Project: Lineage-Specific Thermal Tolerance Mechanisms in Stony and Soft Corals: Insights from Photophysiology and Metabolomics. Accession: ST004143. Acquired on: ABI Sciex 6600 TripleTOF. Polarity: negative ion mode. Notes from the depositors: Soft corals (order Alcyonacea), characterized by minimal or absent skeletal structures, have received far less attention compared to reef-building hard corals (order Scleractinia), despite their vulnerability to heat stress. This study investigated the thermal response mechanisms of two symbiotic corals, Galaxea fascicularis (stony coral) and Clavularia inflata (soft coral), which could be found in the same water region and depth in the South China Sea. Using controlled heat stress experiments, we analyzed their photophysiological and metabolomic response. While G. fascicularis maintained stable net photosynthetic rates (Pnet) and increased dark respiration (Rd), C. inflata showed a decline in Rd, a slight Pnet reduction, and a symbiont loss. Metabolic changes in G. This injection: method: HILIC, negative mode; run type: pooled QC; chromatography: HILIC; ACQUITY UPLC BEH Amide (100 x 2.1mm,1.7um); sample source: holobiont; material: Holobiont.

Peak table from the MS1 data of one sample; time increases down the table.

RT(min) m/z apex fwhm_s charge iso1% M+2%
2.30 707.498 6.4e3 8 - - -
2.30 823.953 5.3e3 4 - - -
2.30 708.497 4.8e3 5 - - -
2.30 926.633 4.7e3 8 - - -
2.30 947.531 3.7e3 5 - - -
2.30 968.604 3.2e3 5 - - -
2.30 231.085 3.2e3 21 - - -
2.30 679.467 2.5e3 4 - - -
2.30 1041.663 2.4e3 5 - - -
2.31 841.575 3.3e4 5 - - -
2.31 619.367 3.0e4 5 - - -
2.31 810.560 2.1e4 6 1 76 -
2.31 738.528 1.2e4 5 - - -
2.31 871.595 9.4e3 6 1 73 33
2.31 767.528 9.1e3 7 1 52 -
2.31 681.478 8.3e3 6 1 35 -
2.31 808.564 6.5e3 3 - - -
2.31 671.507 5.2e3 17 - - -
2.31 740.498 5.0e3 5 - - -
2.31 730.458 4.2e3 4 - - -
2.31 679.460 3.3e3 6 - - -
2.31 942.612 3.3e3 6 - - -
2.31 705.477 3.0e3 6 - - -
2.31 313.100 3.0e3 12 - - -
2.31 821.946 2.6e3 3 - - -
2.32 794.564 2.9e4 6 1 50 -
2.32 839.565 2.5e4 6 - - -
2.32 765.530 8.2e3 9 - - -
2.32 607.363 3.8e3 9 - - -
2.33 842.582 4.4e4 5 1 35 -
2.33 843.581 2.1e4 6 - - -
2.33 782.531 1.5e4 5 1 39 -
2.33 766.535 1.5e4 6 - - -
2.33 641.497 6.0e3 10 1 37 -
2.33 739.505 5.9e3 5 - - -
2.33 872.616 5.8e3 3 - - -
2.33 762.508 4.7e3 4 - - -
2.33 969.579 4.7e3 7 - - -
2.33 781.517 4.3e3 3 - - -
2.33 683.550 3.5e3 4 - - -
2.33 698.514 3.5e3 8 - - -
2.33 914.579 3.4e3 8 - - -
2.33 112.039 3.3e3 30 - - -
2.33 398.191 2.6e3 22 - - -
2.33 337.111 2.5e3 7 - - -
2.34 754.500 1.7e4 3 1 58 -
2.34 521.283 1.5e4 10 1 27 -
2.34 160.042 6.0e3 6 - - -
2.34 187.053 5.6e3 6 - - -
2.34 770.500 3.6e3 3 - - -
2.34 741.513 3.3e3 3 - - -
2.34 756.575 3.2e3 5 - - -
2.34 374.072 3.2e3 18 - - -
2.34 331.111 3.0e3 5 - - -
2.34 769.537 2.9e3 5 - - -
2.34 267.096 2.8e3 6 - - -
2.34 199.169 2.8e3 33 - - -
2.34 270.107 2.3e3 6 - - -
2.36 806.586 3.3e4 5 1 46 34
2.36 527.250 2.7e4 8 1 31 9
2.36 613.226 2.4e4 4 1 52 25
2.36 353.230 2.3e4 22 1 21 -
2.36 605.350 1.1e4 10 - - -
2.36 821.568 9.6e3 4 - - -
2.36 884.600 5.1e3 6 - - -
2.36 742.531 4.8e3 3 - - -
2.36 669.491 4.0e3 3 - - -
2.36 730.568 3.8e3 3 - - -
2.36 307.102 3.2e3 5 - - -
2.36 898.573 3.1e3 3 - - -
2.36 366.127 2.8e3 17 - - -
2.36 170.043 2.7e3 4 - - -
2.36 143.107 2.6e3 36 - - -
2.36 672.507 2.5e3 6 - - -
2.36 484.271 2.4e3 17 - - -
2.36 888.616 2.3e3 6 - - -
2.36 355.244 2.2e3 11 - - -
2.37 738.501 1.3e4 5 - - -
2.37 784.541 1.1e4 5 1 51 54
2.37 655.518 6.4e3 5 - - -
2.37 886.611 5.7e3 8 - - -
2.37 945.521 4.8e3 3 - - -
2.37 542.267 4.8e3 9 - - -
2.37 245.090 4.6e3 12 - - -
2.37 281.070 3.8e3 9 - - -
2.37 673.488 3.8e3 8 - - -
2.37 737.486 3.7e3 4 - - -
2.37 560.305 3.1e3 5 - - -
2.37 906.567 3.1e3 6 1 76 -
2.37 512.132 3.0e3 9 - - -
2.37 479.274 3.0e3 17 - - -
2.37 507.266 3.0e3 16 - - -
2.38 776.574 4.0e4 4 1 48 -
2.38 793.551 1.3e4 8 - - -
2.38 607.178 1.2e4 6 1 52 -
2.38 244.080 1.2e4 13 - - -
2.38 494.317 7.9e3 3 - - -
2.38 702.454 6.8e3 7 - - -
2.38 578.330 5.9e3 9 1 35 -
2.38 219.174 4.0e3 46 - - -
2.38 604.257 3.9e3 6 - - -
2.38 545.285 3.8e3 18 - - -
2.38 603.336 3.4e3 12 - - -
2.38 789.544 3.1e3 4 - - -
2.38 887.599 3.0e3 5 - - -
2.38 253.095 2.9e3 6 - - -
2.38 623.356 2.7e3 6 - - -
2.38 358.122 2.4e3 3 - - -
2.38 312.072 2.2e3 6 - - -
2.39 670.205 5.9e3 6 - - -
2.39 174.994 4.2e3 5 - - -
2.39 874.584 3.5e3 7 - - -
2.39 60.017 2.6e3 36 - - -
2.40 1148.584 2.8e3 3 - - -
2.40 647.365 2.7e3 5 - - -
2.40 237.084 2.4e3 3 - - -
2.41 772.506 3.9e4 3 1 44 -
2.41 430.131 3.0e4 7 1 22 -
2.41 764.536 2.2e4 5 - - -
2.41 493.127 1.5e4 5 1 22 -
2.41 582.371 1.3e4 9 1 31 -
2.41 155.081 1.3e4 6 - - -
2.41 738.334 1.0e4 7 1 30 -
2.41 305.085 9.6e3 6 - - -
2.41 128.071 9.0e3 7 - - -
2.41 770.491 8.3e3 3 - - -
2.41 194.047 8.2e3 5 - - -
2.41 141.016 6.7e3 10 - - -
2.41 622.376 6.7e3 7 - - -
2.41 245.044 6.2e3 7 - - -
2.41 236.991 5.9e3 7 - - -
2.41 251.050 4.3e3 7 - - -
2.41 267.050 4.1e3 3 - - -
2.41 257.042 2.9e3 4 - - -
2.41 871.609 2.8e3 3 - - -
2.41 703.454 2.6e3 5 - - -
2.41 457.145 2.6e3 4 - - -
2.41 920.644 2.5e3 10 - - -
2.41 497.281 2.5e3 10 - - -
2.41 606.270 2.3e3 3 - - -
2.42 242.068 4.0e4 7 1 10 -
2.42 254.068 3.0e4 7 1 12 -
2.42 182.045 2.9e4 9 1 10 -
2.42 217.001 2.5e4 11 - - -
2.42 483.267 1.2e4 20 - - -
2.42 577.320 9.7e3 11 - - -
2.42 627.278 9.0e3 7 - - -
2.42 591.335 6.5e3 3 - - -
2.42 714.372 4.7e3 4 - - -
2.42 96.959 4.2e3 8 - - -
2.42 651.375 3.8e3 9 - - -
2.42 637.275 3.7e3 6 - - -
2.42 490.199 3.5e3 8 - - -
2.42 197.028 2.6e3 10 - - -
2.42 122.975 2.4e3 6 - - -
2.43 744.477 3.2e4 4 1 46 -
2.43 859.584 1.2e4 3 - - -
2.43 587.499 5.7e3 3 - - -
2.43 1111.620 3.5e3 3 - - -
2.44 1043.584 2.5e4 7 1 62 -
2.44 774.520 1.2e4 7 - - -
2.44 964.679 1.1e4 4 1 53 -
2.44 568.392 9.1e3 8 1 30 -
2.44 848.564 8.7e3 3 - - -
2.44 1039.542 5.3e3 5 - - -
2.44 1072.582 5.2e3 4 1 97 -
2.44 1099.578 3.7e3 3 - - -
2.44 559.465 3.5e3 4 - - -
2.44 762.578 3.4e3 4 - - -
2.44 289.029 3.2e3 4 - - -
2.44 149.044 3.2e3 7 - - -
2.44 740.250 3.2e3 5 - - -
2.44 750.334 2.8e3 5 - - -
2.45 956.537 3.3e4 9 - - -
2.45 180.032 3.2e4 8 1 8 -
2.45 983.564 2.2e4 7 1 62 31
2.45 960.564 1.7e4 10 1 55 23
2.45 226.031 1.4e4 9 - - -
2.45 627.205 1.3e4 4 1 51 -
2.45 699.354 1.3e4 9 1 37 -
2.45 509.282 1.2e4 5 1 26 -
2.45 1009.581 1.1e4 5 1 59 27
2.45 1069.600 1.0e4 5 1 60 45
2.45 1003.556 8.1e3 8 1 86 -
2.45 1029.569 6.7e3 8 1 57 -
2.45 577.236 6.2e3 11 1 38 -
2.45 579.255 5.8e3 7 - - -
2.45 673.337 5.6e3 11 1 39 -
2.45 629.212 5.3e3 5 - - -
2.45 448.286 5.1e3 3 - - -
2.45 950.619 4.9e3 5 1 65 -
2.45 806.571 4.9e3 3 - - -
2.45 800.534 4.9e3 6 - - -
2.45 978.657 3.9e3 3 - - -
2.45 681.340 3.6e3 5 - - -
2.45 352.218 3.3e3 22 - - -
2.45 424.970 2.6e3 16 - - -
2.45 1025.580 2.6e3 3 - - -
2.47 936.645 3.2e4 5 1 60 18
2.47 862.605 2.0e4 6 1 46 -
